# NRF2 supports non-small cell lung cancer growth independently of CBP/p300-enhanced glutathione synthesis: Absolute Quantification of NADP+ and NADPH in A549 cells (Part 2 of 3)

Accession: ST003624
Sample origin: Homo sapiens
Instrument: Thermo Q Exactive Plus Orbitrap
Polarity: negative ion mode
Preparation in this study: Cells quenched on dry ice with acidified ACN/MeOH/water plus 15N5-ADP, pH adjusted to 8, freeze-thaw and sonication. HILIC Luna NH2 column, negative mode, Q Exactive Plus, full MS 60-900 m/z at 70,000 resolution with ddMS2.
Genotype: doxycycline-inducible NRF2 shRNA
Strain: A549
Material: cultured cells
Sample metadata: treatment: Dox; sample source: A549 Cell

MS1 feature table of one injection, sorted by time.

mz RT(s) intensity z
288.909 84 5.8e5 -
233.924 84 3.7e5 -
172.095 84 2.7e5 -
150.948 84 2.6e5 -
292.892 84 2.0e5 -
194.989 84 1.7e5 -
224.979 84 1.3e5 -
155.002 84 1.2e5 -
243.042 84 1.0e5 -
266.963 84 8.3e4 -
200.973 84 7.2e4 -
184.088 84 6.3e4 -
135.971 84 1.1e6 -
209.005 84 9.3e5 1
175.043 84 9.0e5 -
152.946 84 8.9e4 -
297.153 84 6.1e4 -
172.081 84 3.7e5 -
274.962 84 3.5e5 -
170.073 84 3.0e5 -
187.107 84 1.4e5 -
276.959 84 1.2e5 -
280.979 84 1.1e5 -
68.996 84 9.9e4 -
306.982 84 8.2e4 -
202.978 84 5.8e4 -
99.007 85 6.9e5 -
255.233 85 6.7e5 1
283.265 85 6.1e5 -
174.095 85 2.6e5 -
291.008 85 2.3e5 -
124.002 85 2.0e5 -
221.060 85 1.9e5 -
198.976 85 1.6e5 -
356.965 85 1.5e5 -
198.104 85 1.4e5 -
320.997 85 1.3e5 -
228.151 85 7.6e4 -
350.948 85 7.3e4 -
172.101 85 6.9e4 -
61.021 85 6.8e4 -
174.089 85 6.4e4 -
172.081 85 3.1e5 -
238.911 85 1.1e5 -
264.971 85 6.1e4 -
74.962 85 1.1e5 -
284.268 86 1.5e5 -
222.937 86 1.3e5 -
158.962 86 5.9e4 -
99.007 86 1.2e6 -
238.994 86 3.8e5 1
132.031 86 2.8e5 -
238.969 86 6.5e4 -
206.929 86 6.2e4 -
304.940 86 6.0e4 -
61.989 87 1.2e6 -
166.994 87 5.8e5 -
357.105 87 8.9e4 -
287.052 87 1.3e5 -
278.929 87 9.2e4 -
108.007 87 8.3e4 -
436.976 87 7.1e4 -
382.968 87 6.4e4 -
99.007 87 1.5e6 -
132.982 87 7.6e5 -
246.981 87 6.3e5 1
273.128 87 1.9e5 2
286.974 87 1.3e5 -
384.099 87 1.0e5 -
302.948 87 9.4e4 -
84.991 87 9.0e4 -
360.990 87 7.0e4 -
330.943 87 6.1e4 -
196.984 88 3.6e5 -
236.919 88 9.8e4 -
360.933 88 5.8e4 -
248.997 88 1.3e5 -
142.996 88 1.1e5 -
220.945 88 3.3e5 -
204.971 88 2.3e5 -
344.958 88 2.0e5 -
345.016 88 1.2e5 -
421.002 88 1.1e5 -
314.969 88 6.3e4 -
114.981 88 5.9e4 -
158.971 88 5.9e4 -
99.007 89 1.5e6 -
262.955 89 4.5e5 -
263.013 89 4.1e5 1
328.985 89 2.5e5 -
278.987 89 1.4e5 -
150.983 89 1.4e5 -
204.913 89 1.3e5 -
232.966 89 1.2e5 -
220.887 89 1.2e5 -
426.962 89 7.7e4 -
322.968 89 7.5e4 -
486.974 89 7.0e4 -
384.951 89 6.5e4 -
242.980 89 5.9e4 -
338.999 89 1.7e5 -
248.940 89 1.2e5 -
410.988 89 9.3e4 -
387.027 89 7.3e4 -
368.977 89 6.5e4 -
151.027 90 9.5e5 -
96.977 90 1.1e5 -
128.036 90 3.0e5 -
265.996 90 1.4e5 -
66.018 90 9.7e4 -
256.996 90 2.8e5 -
141.983 90 1.7e5 -
272.970 90 8.7e4 -
135.971 91 1.0e6 -
82.954 91 1.7e6 -
168.028 91 1.2e6 -
183.993 91 1.1e6 -
193.036 91 4.3e5 -
169.978 91 1.3e5 -
60.993 91 1.1e5 -
132.025 91 6.3e4 -
157.054 91 6.1e4 -
151.027 92 1.5e6 1
154.013 92 8.1e5 -
122.023 92 1.1e5 -
169.986 92 6.2e4 -
354.973 92 7.1e4 -
88.041 92 1.2e6 -
94.981 92 1.0e6 -
132.982 92 9.1e5 -
160.977 92 5.7e5 -
332.982 92 9.9e4 -
251.989 93 2.1e5 -
114.020 93 1.1e5 -
198.955 93 8.0e4 -
108.021 93 7.4e4 -
200.018 93 7.1e4 -
215.983 93 5.9e4 -
214.034 93 6.9e5 1
236.015 93 4.8e5 1
301.066 93 1.4e5 -
318.019 93 9.2e4 -
394.005 93 9.1e4 -
375.019 93 6.8e4 -
115.004 93 1.7e5 -
184.996 93 6.2e4 -
76.970 93 3.4e5 -
94.981 94 9.2e5 -
61.021 94 7.8e4 -
323.047 94 7.3e4 -
327.021 94 5.8e4 -
147.043 94 2.1e5 -
359.045 94 9.0e4 -
91.031 94 6.3e4 -
60.020 94 6.0e4 -
175.043 94 1.8e6 -
88.041 94 1.3e6 1
250.031 94 1.1e6 1
229.998 94 8.9e5 1
84.952 94 7.9e5 -
266.005 94 3.8e5 1
332.034 94 1.7e5 -
337.063 94 1.6e5 -
82.030 94 9.7e4 -
353.028 94 6.5e4 -
228.049 95 1.7e6 1
662.103 95 7.3e5 1
326.017 95 6.6e5 -
315.081 95 3.1e5 1
540.055 95 2.1e5 1
408.021 95 1.9e5 -
320.011 95 1.4e5 -
134.035 95 1.3e5 -
132.036 95 9.8e4 -
331.046 95 9.2e4 -
341.991 95 9.0e4 -
744.107 95 9.0e4 -
305.997 95 6.8e4 -
353.038 95 6.2e4 -
184.002 95 3.5e5 1
290.024 95 8.4e4 -
423.995 95 5.9e4 -
312.002 95 2.2e5 -
241.146 95 7.3e4 -
347.103 96 8.0e4 -
490.024 96 6.0e4 -
194.906 96 2.4e5 -
199.171 96 9.3e4 -
99.007 98 9.1e5 -
175.043 98 1.7e6 -
248.007 98 6.0e4 -
155.002 99 1.7e5 -
402.003 99 6.7e4 -
216.986 100 6.3e4 -
148.008 101 8.0e5 -
175.043 101 1.9e6 -
132.036 101 6.5e4 -
64.007 101 5.9e4 -
65.015 101 2.0e6 -
135.971 101 9.9e5 -
